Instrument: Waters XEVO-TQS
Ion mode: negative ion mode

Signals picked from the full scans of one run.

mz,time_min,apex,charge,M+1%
206.143,0.90,3.2e7,-,-
214.722,0.90,3.2e7,-,-
214.978,0.90,3.2e7,-,-
203.326,0.90,2.9e7,-,-
213.057,0.90,2.7e7,-,-
215.042,0.90,2.6e7,-,-
312.734,0.90,2.3e7,-,-
312.670,0.90,2.1e7,-,-
215.106,0.90,2.1e7,-,-
312.542,0.90,2.0e7,-,-
312.222,0.90,2.0e7,-,-
205.311,0.90,2.0e7,-,-
204.223,0.90,2.0e7,-,-
312.414,0.90,2.0e7,-,-
312.478,0.90,1.9e7,-,-
312.606,0.90,1.8e7,-,-
312.798,0.90,1.8e7,-,-
312.350,0.90,1.7e7,-,-
206.207,0.90,1.7e7,-,-
312.286,0.90,1.6e7,-,-
312.926,0.90,1.6e7,-,-
314.718,0.90,1.5e7,-,-
314.782,0.90,1.4e7,-,-
303.708,0.90,1.4e7,-,-
314.462,0.90,1.4e7,-,-
216.386,0.90,1.4e7,-,-
314.847,0.90,1.4e7,-,-
314.526,0.90,1.4e7,-,-
207.744,0.90,1.3e7,-,-
314.206,0.90,1.3e7,-,-
314.910,0.90,1.3e7,-,-
205.247,0.90,1.3e7,-,-
314.590,0.90,1.3e7,-,-
294.809,0.90,1.2e7,-,-
213.185,0.90,1.2e7,-,-
207.936,0.90,1.2e7,-,-
303.964,0.90,1.2e7,-,-
255.182,0.94,5.4e7,-,-
203.710,0.94,5.4e7,-,-
283.286,0.94,5.3e7,-,-
255.054,0.94,5.2e7,-,-
255.246,0.94,5.1e7,-,-
283.158,0.94,5.1e7,-,-
255.118,0.94,5.0e7,-,-
205.951,0.94,4.9e7,-,-
254.862,0.94,4.8e7,-,-
283.222,0.94,4.8e7,-,-
282.902,0.94,4.7e7,-,-
283.094,0.94,4.7e7,-,-
283.030,0.94,4.7e7,-,-
254.990,0.94,4.7e7,-,-
255.310,0.94,4.6e7,-,-
254.926,0.94,4.5e7,-,-
203.646,0.94,4.5e7,-,-
283.414,0.94,4.4e7,-,-
203.518,0.94,4.3e7,-,-
205.631,0.94,4.0e7,-,-
255.438,0.94,4.0e7,-,-
255.374,0.94,3.9e7,-,-
310.941,0.94,3.6e7,-,-
310.877,0.94,3.6e7,-,-
311.198,0.94,3.5e7,-,-
311.005,0.94,3.5e7,-,-
310.685,0.94,3.5e7,-,-
311.133,0.94,3.3e7,-,-
311.070,0.94,3.1e7,-,-
310.813,0.94,3.0e7,-,-
324.897,0.94,2.9e7,-,-
325.217,0.94,2.9e7,-,-
311.262,0.94,2.8e7,-,-
325.025,0.94,2.7e7,-,-
114.400,0.94,2.6e7,-,-
310.621,0.94,2.6e7,-,-
324.961,0.94,2.5e7,-,-
214.402,0.94,2.5e7,-,-
205.375,0.94,2.5e7,-,-
310.557,0.94,2.4e7,-,-
325.153,0.94,2.4e7,-,-
324.833,0.94,2.3e7,-,-
324.641,0.94,2.1e7,-,-
296.794,0.94,2.1e7,-,-
339.237,0.94,1.8e7,-,-
311.454,0.94,1.8e7,-,-
296.986,0.94,1.8e7,-,-
312.862,0.94,1.7e7,-,-
296.666,0.94,1.7e7,-,-
310.493,0.94,1.7e7,-,-
203.262,0.94,1.6e7,-,-
297.178,0.94,1.6e7,-,-
115.296,0.94,1.6e7,-,-
296.922,0.94,1.6e7,-,-
312.158,0.94,1.5e7,-,-
314.654,0.94,1.5e7,-,-
283.670,0.94,1.5e7,-,-
324.577,0.94,1.5e7,-,-
325.473,0.94,1.4e7,-,-
338.725,0.94,1.4e7,-,-
338.597,0.94,1.4e7,-,-
296.730,0.94,1.4e7,-,-
61.899,0.94,1.4e7,-,-
178.742,0.94,1.3e7,-,-
338.661,0.94,1.3e7,-,-
61.963,0.94,1.3e7,-,-
311.518,0.94,1.3e7,-,-
314.334,0.94,1.3e7,-,-
284.246,0.94,1.2e7,-,-
62.091,0.94,1.2e7,-,-
62.027,0.94,1.2e7,-,-
206.015,0.99,4.4e7,-,-
214.658,0.99,3.2e7,-,-
212.609,0.99,3.0e7,-,-
212.737,0.99,2.9e7,-,-
212.865,0.99,2.9e7,-,-
214.530,0.99,2.8e7,-,-
212.673,0.99,2.8e7,-,-
212.545,0.99,2.4e7,-,-
212.417,0.99,2.0e7,-,-
214.338,0.99,1.8e7,-,-
215.170,0.99,1.4e7,-,-
214.466,1.03,2.5e7,-,-
213.121,1.03,2.1e7,-,-
214.274,1.07,1.5e7,-,-
223.749,1.12,1.3e7,-,-
134.055,1.56,1.7e7,-,-
133.991,1.56,1.6e7,-,-
133.863,1.56,1.5e7,-,-
134.183,1.56,1.5e7,-,-
134.119,1.56,1.5e7,-,-
133.799,1.56,1.4e7,-,-
133.735,1.56,1.3e7,-,-
133.927,1.56,1.3e7,-,-
179.126,1.60,1.3e7,-,-
197.500,2.00,2.0e7,-,-
223.621,2.00,1.3e7,-,-
197.821,2.04,2.2e7,-,-
198.013,2.04,2.2e7,-,-
197.692,2.04,2.1e7,-,-
197.756,2.04,2.1e7,-,-
195.644,2.04,2.0e7,-,-
197.949,2.04,2.0e7,-,-
197.885,2.04,2.0e7,-,-
195.708,2.04,2.0e7,-,-
197.564,2.04,2.0e7,-,-
197.628,2.04,1.9e7,-,-
195.900,2.04,1.9e7,-,-
195.516,2.04,1.9e7,-,-
195.772,2.04,1.8e7,-,-
195.836,2.04,1.8e7,-,-
195.964,2.04,1.7e7,-,-
134.887,2.04,1.6e7,-,-
195.580,2.04,1.6e7,-,-
134.951,2.04,1.5e7,-,-
198.077,2.04,1.4e7,-,-
197.436,2.04,1.4e7,-,-
197.372,2.04,1.4e7,-,-
197.308,2.04,1.3e7,-,-
195.452,2.04,1.3e7,-,-
134.759,2.35,1.5e7,-,-
134.823,2.35,1.4e7,-,-
134.567,2.35,1.3e7,-,-
134.503,2.35,1.2e7,-,-
135.015,2.39,1.3e7,-,-
197.564,2.43,2.1e7,-,-
197.692,2.43,2.0e7,-,-
197.885,2.43,2.0e7,-,-
198.013,2.43,1.9e7,-,-
195.772,2.43,1.8e7,-,-
195.580,2.43,1.8e7,-,-
195.644,2.43,1.6e7,-,-
195.708,2.43,1.5e7,-,-
195.516,2.43,1.5e7,-,-
195.964,2.43,1.5e7,-,-
195.836,2.43,1.4e7,-,-
195.900,2.43,1.4e7,-,-
125.924,2.43,1.4e7,-,-
196.028,2.43,1.4e7,-,-
195.452,2.43,1.3e7,-,-
195.388,2.43,1.3e7,-,-
199.869,2.43,1.3e7,-,-
283.542,2.43,1.3e7,-,-
125.860,2.43,1.2e7,-,-
197.756,2.48,2.2e7,-,-
197.821,2.48,2.1e7,-,-
197.949,2.48,1.9e7,-,-
197.628,2.48,1.8e7,-,-
197.500,2.48,1.6e7,-,-
197.372,2.48,1.5e7,-,-
197.436,2.48,1.3e7,-,-
197.308,2.48,1.3e7,-,-
198.077,2.48,1.3e7,-,-
123.555,2.52,1.3e7,-,-
123.875,2.57,1.6e7,-,-
124.003,2.57,1.5e7,-,-
123.683,2.57,1.3e7,-,-
123.939,2.61,1.6e7,-,-
123.811,2.61,1.4e7,-,-
123.747,2.61,1.4e7,-,-
140.777,2.65,1.5e7,-,-
114.400,2.65,1.3e7,-,-
125.988,2.65,1.3e7,-,-
